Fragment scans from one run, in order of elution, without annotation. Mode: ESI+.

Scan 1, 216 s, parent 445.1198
ion at 429.088, 100
ion at 341.109, 50
ion at 195.173, 21
ion at 200.208, 20
ion at 195.104, 15
ion at 343.028, 15
ion at 195.235, 14
ion at 359.027, 13
ion at 120.108, 13
ion at 341.021, 13

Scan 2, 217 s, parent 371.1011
ion at 355.070, 100
ion at 341.099, 46
ion at 195.109, 21
ion at 200.210, 20
ion at 270.237, 15
ion at 120.107, 15
ion at 343.038, 14
ion at 352.964, 13
ion at 195.224, 13
ion at 195.068, 11

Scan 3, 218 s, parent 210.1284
ion at 192.095, 100
ion at 193.101, 48
ion at 191.089, 26

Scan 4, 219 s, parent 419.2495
ion at 210.128, 100
ion at 192.095, 26
ion at 193.102, 11
ion at 191.089, 8
ion at 341.088, 5

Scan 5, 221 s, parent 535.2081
ion at 210.128, 100
ion at 192.095, 26
ion at 193.102, 11
ion at 191.089, 8
ion at 341.065, 6

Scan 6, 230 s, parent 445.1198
ion at 429.088, 100
ion at 341.124, 38
ion at 352.940, 16
ion at 341.019, 15
ion at 270.219, 14
ion at 200.212, 12
ion at 195.091, 12
ion at 343.011, 11
ion at 195.013, 11
ion at 120.098, 11

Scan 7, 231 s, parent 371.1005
ion at 355.069, 100
ion at 341.125, 37
ion at 326.088, 22
ion at 200.211, 12
ion at 343.024, 11
ion at 352.944, 11
ion at 195.143, 11
ion at 195.108, 10
ion at 150.055, 9
ion at 195.092, 9

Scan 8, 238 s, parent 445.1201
ion at 429.088, 100
ion at 341.140, 45
ion at 200.212, 19
ion at 343.022, 18
ion at 270.217, 17
ion at 195.097, 15
ion at 195.022, 15
ion at 341.025, 15
ion at 195.189, 14
ion at 195.144, 13

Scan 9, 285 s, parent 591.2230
ion at 412.035, 100
ion at 341.114, 15
ion at 340.050, 12
ion at 466.886, 7
ion at 571.762, 7
ion at 200.208, 6
ion at 195.103, 5
ion at 343.025, 5
ion at 195.147, 5
ion at 195.179, 4

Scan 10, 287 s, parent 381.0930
ion at 293.113, 100
ion at 311.124, 96
ion at 337.103, 32
ion at 341.100, 27
ion at 270.252, 11
ion at 200.211, 9
ion at 195.172, 9
ion at 329.135, 8
ion at 343.040, 7
ion at 195.121, 7

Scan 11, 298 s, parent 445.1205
ion at 429.088, 100
ion at 341.130, 53
ion at 343.038, 21
ion at 352.942, 19
ion at 200.212, 19
ion at 341.017, 18
ion at 270.220, 17
ion at 195.083, 14
ion at 195.116, 14
ion at 120.098, 13

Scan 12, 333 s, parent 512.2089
ion at 279.137, 100
ion at 341.113, 42
ion at 466.883, 22
ion at 200.214, 19
ion at 343.017, 17
ion at 195.104, 14
ion at 195.240, 13
ion at 474.911, 13
ion at 195.007, 13
ion at 195.133, 12

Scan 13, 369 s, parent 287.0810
ion at 177.067, 100
ion at 195.145, 9
ion at 200.218, 8
ion at 195.204, 7
ion at 195.065, 6
ion at 195.044, 6
ion at 195.167, 6
ion at 195.091, 6
ion at 270.237, 5
ion at 70.921, 4

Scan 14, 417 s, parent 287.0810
ion at 177.067, 100
ion at 241.195, 18
ion at 269.189, 18
ion at 195.091, 6
ion at 200.221, 6
ion at 194.932, 4
ion at 195.058, 4

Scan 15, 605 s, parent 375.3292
ion at 313.237, 100
ion at 211.205, 21
ion at 341.167, 14
ion at 195.009, 5
ion at 194.912, 5
ion at 200.229, 5
ion at 194.944, 5
ion at 194.845, 4

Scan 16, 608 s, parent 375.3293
ion at 313.237, 100
ion at 211.205, 24
ion at 341.146, 14
ion at 194.924, 6
ion at 200.230, 5
ion at 194.902, 5
ion at 343.028, 5
ion at 270.194, 5
ion at 123.117, 4

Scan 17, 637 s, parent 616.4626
ion at 599.436, 100
ion at 341.172, 52
ion at 466.902, 23
ion at 194.853, 18
ion at 571.680, 17
ion at 343.031, 16
ion at 200.229, 15
ion at 195.018, 14
ion at 270.207, 14
ion at 194.920, 13

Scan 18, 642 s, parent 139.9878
ion at 126.967, 100
ion at 54.608, 62
ion at 54.614, 42
ion at 54.596, 39
ion at 54.617, 38
ion at 98.961, 38
ion at 70.137, 34
ion at 54.638, 32
ion at 54.633, 31
ion at 70.150, 30

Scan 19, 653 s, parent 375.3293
ion at 313.237, 100
ion at 341.166, 40
ion at 211.205, 25
ion at 194.847, 16
ion at 270.215, 15
ion at 352.931, 14
ion at 195.000, 14
ion at 200.229, 14
ion at 195.080, 13
ion at 343.052, 13

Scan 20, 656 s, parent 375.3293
ion at 313.237, 100
ion at 341.177, 42
ion at 211.205, 21
ion at 194.838, 16
ion at 343.049, 15
ion at 143.019, 15
ion at 200.230, 15
ion at 195.037, 11
ion at 194.878, 10
ion at 194.861, 10

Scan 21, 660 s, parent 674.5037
ion at 657.478, 100
ion at 341.195, 16
ion at 571.685, 11
ion at 672.357, 11
ion at 503.307, 8
ion at 466.912, 8
ion at 270.212, 7
ion at 343.040, 6
ion at 352.930, 6
ion at 200.232, 5

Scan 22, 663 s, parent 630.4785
ion at 613.451, 100
ion at 341.223, 13
ion at 480.663, 11
ion at 459.279, 9
ion at 353.141, 7
ion at 466.928, 7
ion at 243.232, 5
ion at 287.258, 5
ion at 569.423, 5
ion at 200.229, 5

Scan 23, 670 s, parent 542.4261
ion at 525.398, 100
ion at 341.223, 45
ion at 466.929, 27
ion at 194.868, 18
ion at 194.817, 18
ion at 343.055, 17
ion at 200.230, 17
ion at 474.890, 16
ion at 194.781, 14
ion at 480.760, 14

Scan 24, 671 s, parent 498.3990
ion at 481.373, 100
ion at 341.234, 51
ion at 466.919, 24
ion at 194.880, 19
ion at 343.043, 17
ion at 341.186, 17
ion at 200.230, 15
ion at 194.980, 14
ion at 194.908, 14
ion at 322.273, 12

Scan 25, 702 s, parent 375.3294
ion at 313.237, 100
ion at 341.189, 53
ion at 343.053, 23
ion at 200.235, 22
ion at 194.874, 20
ion at 211.205, 18
ion at 322.229, 15
ion at 194.950, 14
ion at 194.972, 13
ion at 194.925, 13

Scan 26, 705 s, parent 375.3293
ion at 313.237, 100
ion at 341.253, 38
ion at 211.205, 26
ion at 341.213, 18
ion at 194.852, 17
ion at 200.238, 17
ion at 270.232, 15
ion at 352.954, 15
ion at 194.909, 15
ion at 343.051, 13

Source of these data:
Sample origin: Homo sapiens
Mass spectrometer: LTQ Orbitrap
Time: 120 min
Treatment: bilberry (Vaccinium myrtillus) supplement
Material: urine
Method: positive ionization, DDA, LTQ Orbitrap
Dataset: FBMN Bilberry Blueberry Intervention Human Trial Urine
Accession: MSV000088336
